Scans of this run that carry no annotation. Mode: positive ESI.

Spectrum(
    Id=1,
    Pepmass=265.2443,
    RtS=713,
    moz=[95.085, 107.084, 95.079, 107.078, 95.091, 102.128, 102.135, 107.091, 153.047, 111.077, 123.120, 195.109, 95.073, 200.990, 195.100, 223.208, 123.127, 153.055],
    abundance=[100, 89, 85, 82, 65, 61, 51, 49, 49, 41, 41, 38, 37, 37, 35, 35, 34, 34]
)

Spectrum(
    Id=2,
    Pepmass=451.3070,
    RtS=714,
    moz=[411.652, 411.678, 207.031, 411.756, 211.136, 135.118, 341.011, 211.145, 121.092, 209.028, 121.099, 135.111, 207.022, 365.223, 207.040, 153.055, 341.000, 135.126],
    abundance=[100, 74, 48, 44, 42, 41, 41, 40, 38, 37, 34, 33, 33, 33, 32, 31, 31, 31]
)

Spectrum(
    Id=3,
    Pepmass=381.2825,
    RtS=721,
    moz=[216.008, 149.128, 131.008, 299.053, 95.079, 252.167, 102.122, 195.979, 259.122, 95.085, 177.034, 225.205, 156.992, 378.350, 213.124],
    abundance=[100, 93, 79, 77, 70, 70, 67, 60, 58, 56, 56, 53, 51, 49, 44]
)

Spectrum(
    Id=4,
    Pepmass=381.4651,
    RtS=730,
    moz=[157.096, 124.116, 97.096, 157.088, 124.123, 155.081, 97.090, 157.104, 95.079, 155.089, 131.096, 97.102, 97.065, 111.117, 99.077, 95.073, 102.122, 124.109],
    abundance=[100, 89, 78, 74, 71, 65, 63, 60, 58, 58, 57, 55, 54, 52, 51, 49, 49, 48]
)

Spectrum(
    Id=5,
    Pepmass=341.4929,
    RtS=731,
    moz=[95.085, 109.098, 95.079, 109.091, 109.105, 95.091, 95.073, 97.102, 103.074, 97.096, 97.109, 103.068, 109.111, 103.081, 109.085, 131.103, 95.098, 111.117],
    abundance=[100, 100, 90, 72, 64, 62, 40, 39, 32, 27, 26, 24, 24, 23, 22, 21, 20, 18]
)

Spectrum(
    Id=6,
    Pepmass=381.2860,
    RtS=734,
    moz=[342.303, 97.096, 342.291, 97.102, 157.088, 159.124, 225.167, 157.096, 159.116, 165.010, 102.128, 199.139, 165.018, 214.006, 225.157, 342.314, 102.122, 195.109],
    abundance=[100, 93, 86, 83, 81, 79, 79, 76, 76, 69, 64, 64, 62, 60, 60, 60, 57, 57]
)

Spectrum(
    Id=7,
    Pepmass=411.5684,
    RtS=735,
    moz=[105.063, 105.070, 241.028, 191.102, 158.980, 173.085, 107.084, 135.074, 241.185, 107.078, 191.111, 241.018, 173.093, 241.175, 158.972, 158.988, 135.081, 173.127],
    abundance=[100, 93, 81, 80, 71, 71, 70, 67, 66, 65, 64, 63, 55, 55, 54, 53, 52, 52]
)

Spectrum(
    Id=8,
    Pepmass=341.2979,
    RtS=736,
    moz=[296.325, 227.029, 107.078, 227.067, 162.960, 155.896, 97.102],
    abundance=[100, 79, 73, 64, 61, 36, 33]
)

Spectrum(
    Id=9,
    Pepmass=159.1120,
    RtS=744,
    moz=[155.880, 100.352, 100.358, 155.896],
    abundance=[100, 92, 83, 67]
)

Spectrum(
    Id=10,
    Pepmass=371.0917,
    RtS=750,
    moz=[102.128, 95.085, 95.079, 266.992, 95.091, 123.106, 135.103, 249.160, 95.073, 267.023, 281.047, 190.856, 195.100, 155.896, 283.009, 95.098, 157.032],
    abundance=[100, 53, 48, 41, 38, 37, 30, 26, 25, 24, 24, 23, 23, 22, 22, 18, 18]
)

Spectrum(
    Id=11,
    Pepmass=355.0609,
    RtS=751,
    moz=[147.119, 225.033, 119.074, 147.111, 175.121, 119.081, 140.057, 156.071, 156.079, 225.043, 229.043, 257.051, 316.217, 134.101, 175.130, 226.025, 264.146, 134.109],
    abundance=[100, 100, 96, 96, 96, 92, 92, 92, 92, 92, 92, 88, 88, 85, 85, 85, 81, 77]
)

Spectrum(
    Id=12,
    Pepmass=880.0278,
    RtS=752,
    moz=[451.311, 411.678, 452.310, 411.755, 378.300, 411.652, 649.837, 377.313, 523.978, 524.007, 524.094, 649.967, 864.157, 185.888, 296.172, 209.120, 599.498, 229.033],
    abundance=[100, 46, 46, 39, 31, 29, 29, 27, 24, 23, 23, 23, 15, 14, 14, 13, 13, 13]
)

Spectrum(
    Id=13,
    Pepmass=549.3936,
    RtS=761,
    moz=[355.278, 355.266, 355.290, 549.400, 411.678, 411.652, 355.254, 549.385, 411.755, 155.136, 95.079, 155.128, 313.265, 313.276, 355.302, 95.073, 95.085, 155.144],
    abundance=[100, 90, 69, 69, 62, 60, 55, 52, 51, 48, 39, 39, 37, 33, 33, 30, 28, 28]
)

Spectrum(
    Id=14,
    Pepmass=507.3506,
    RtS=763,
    moz=[411.652, 411.678, 313.276, 411.755, 313.288, 313.265, 118.126, 365.295, 119.122, 112.952, 118.133, 365.308, 114.082, 114.089, 118.120, 411.730, 503.367, 112.946],
    abundance=[100, 87, 78, 70, 58, 50, 43, 43, 41, 40, 40, 36, 35, 35, 35, 35, 32, 30]
)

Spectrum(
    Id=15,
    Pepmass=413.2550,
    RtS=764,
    moz=[411.652, 156.984, 411.678, 156.992, 241.028, 173.093, 241.018, 156.976, 158.980, 173.102, 158.988, 173.085, 139.044, 201.179, 174.097, 241.008, 241.037, 411.730],
    abundance=[100, 93, 73, 72, 63, 61, 59, 58, 54, 48, 47, 46, 41, 38, 37, 37, 35, 35]
)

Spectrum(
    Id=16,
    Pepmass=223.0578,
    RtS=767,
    moz=[162.985, 121.064, 210.002, 179.996, 178.992, 137.916, 115.962, 125.094],
    abundance=[100, 52, 48, 33, 31, 26, 22, 21]
)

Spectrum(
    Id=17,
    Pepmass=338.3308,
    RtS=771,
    moz=[97.096, 97.090, 97.102, 95.079, 97.059, 95.085, 100.072, 97.065, 97.084, 107.084, 97.109, 111.077, 111.084, 128.110, 128.103, 100.066, 97.052, 95.073],
    abundance=[100, 82, 82, 62, 59, 55, 55, 53, 53, 48, 46, 45, 44, 43, 42, 41, 39, 39]
)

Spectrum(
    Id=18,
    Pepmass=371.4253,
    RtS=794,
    moz=[285.000, 102.122, 207.022, 223.066, 270.960, 149.043, 197.137, 279.972, 281.046, 107.967, 282.998, 293.119, 368.446, 168.058, 187.163, 286.997],
    abundance=[100, 92, 92, 81, 78, 76, 70, 70, 68, 65, 62, 57, 54, 51, 49, 46]
)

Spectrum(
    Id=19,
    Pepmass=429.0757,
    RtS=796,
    moz=[411.678, 411.652, 411.755, 173.127, 105.044, 109.098, 123.113, 102.128, 105.063, 393.331, 157.151, 123.120, 157.144, 99.077, 105.070, 393.344, 102.122, 173.135],
    abundance=[100, 66, 62, 35, 31, 31, 31, 29, 29, 29, 28, 27, 27, 27, 27, 26, 25, 25]
)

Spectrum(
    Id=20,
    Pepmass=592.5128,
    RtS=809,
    moz=[411.652, 411.678, 411.755, 276.265, 149.051, 589.942, 102.122, 378.312, 559.494, 194.152, 374.014, 589.387, 165.851, 191.023, 208.954, 281.259, 122.045, 251.159],
    abundance=[100, 81, 77, 51, 48, 42, 41, 34, 33, 31, 30, 29, 28, 26, 25, 24, 23, 23]
)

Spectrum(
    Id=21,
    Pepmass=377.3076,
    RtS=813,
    moz=[157.096, 159.108, 158.100, 171.110, 109.098, 107.084, 251.179, 121.092, 223.141, 352.232, 266.992, 302.114, 158.972, 249.150, 98.094, 250.144, 95.098, 144.061],
    abundance=[100, 54, 34, 28, 15, 14, 14, 14, 14, 13, 12, 12, 12, 12, 11, 11, 11, 11]
)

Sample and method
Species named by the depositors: Fungi
MS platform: micrOTOF
Preparation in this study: Crude extracts of fungal pure cultures analysed by UPLC-HR-ESI-MS/MS on a micrOTOF instrument.
Sample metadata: method: UPLC-HR-ESI-MS/MS micrOTOF; setting: root endosphere of plants, Europe; material: crude extract of pure culture
Dataset: Metabolomics-based chemotaxonomy of root endophytic fungi - UPLC-HR-ESI-MS/MS dataset
